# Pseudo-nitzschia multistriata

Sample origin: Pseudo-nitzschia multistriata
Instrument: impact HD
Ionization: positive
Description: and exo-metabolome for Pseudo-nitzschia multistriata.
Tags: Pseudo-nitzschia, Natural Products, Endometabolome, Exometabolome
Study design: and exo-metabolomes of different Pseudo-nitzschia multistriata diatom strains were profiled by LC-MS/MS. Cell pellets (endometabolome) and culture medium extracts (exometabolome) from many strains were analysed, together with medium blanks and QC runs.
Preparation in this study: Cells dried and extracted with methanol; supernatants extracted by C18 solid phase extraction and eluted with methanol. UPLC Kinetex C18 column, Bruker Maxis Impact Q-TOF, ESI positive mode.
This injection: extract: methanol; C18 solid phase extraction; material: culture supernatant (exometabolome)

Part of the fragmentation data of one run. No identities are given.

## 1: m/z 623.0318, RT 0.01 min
393.961   195, 413.968   133, 415.964   126, 455.981   171, 475.988   197, 477.983   353, 540.003   923, 541.007   110, 558.014   309, 623.031   1000

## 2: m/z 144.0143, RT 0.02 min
70.946   22, 80.003   58, 84.966   24, 111.982   379, 112.990   1000, 113.992   81, 114.987   29, 126.000   310, 127.004   26, 144.014   299

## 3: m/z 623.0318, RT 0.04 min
393.961   200, 413.968   134, 415.964   104, 455.980   159, 475.989   212, 477.984   358, 540.003   910, 541.008   106, 558.014   319, 623.033   1000

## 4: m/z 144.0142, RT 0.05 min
70.947   18, 80.004   19, 84.967   38, 96.967   27, 111.983   379, 112.990   1000, 113.995   68, 114.986   55, 126.001   239, 144.013   301

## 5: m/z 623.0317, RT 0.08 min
331.939   103, 393.961   200, 413.968   129, 415.964   118, 455.981   161, 475.988   210, 477.983   365, 540.003   907, 558.014   323, 623.032   1000

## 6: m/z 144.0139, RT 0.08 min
70.950   26, 80.003   28, 85.973   27, 98.984   24, 111.982   452, 112.990   1000, 113.990   45, 114.988   42, 126.001   258, 144.014   248

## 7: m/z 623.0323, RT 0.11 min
393.961   217, 413.968   125, 415.964   115, 455.980   182, 475.988   218, 477.984   341, 540.003   951, 541.005   114, 558.015   315, 623.032   1000

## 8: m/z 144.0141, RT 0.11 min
70.946   37, 85.972   19, 98.984   25, 111.982   256, 112.990   1000, 113.992   42, 114.987   47, 126.000   228, 127.996   18, 144.014   245

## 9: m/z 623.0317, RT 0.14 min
331.940   95, 393.961   152, 413.968   113, 415.963   129, 455.981   169, 475.988   203, 477.983   313, 540.004   870, 558.013   296, 623.031   1000

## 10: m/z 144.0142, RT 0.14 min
70.947   30, 84.967   27, 85.973   20, 98.985   31, 111.982   300, 112.991   1000, 113.993   79, 114.986   36, 126.000   250, 144.014   236

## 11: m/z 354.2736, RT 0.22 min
176.983   150, 188.982   131, 190.961   255, 196.955   114, 218.960   1000, 220.958   143, 232.976   751, 233.981   176, 234.945   105, 234.977   210

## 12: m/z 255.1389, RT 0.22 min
162.963   407, 176.981   526, 177.982   150, 188.983   414, 204.979   274, 205.981   131, 214.964   130, 232.977   1000, 233.979   275, 234.977   148
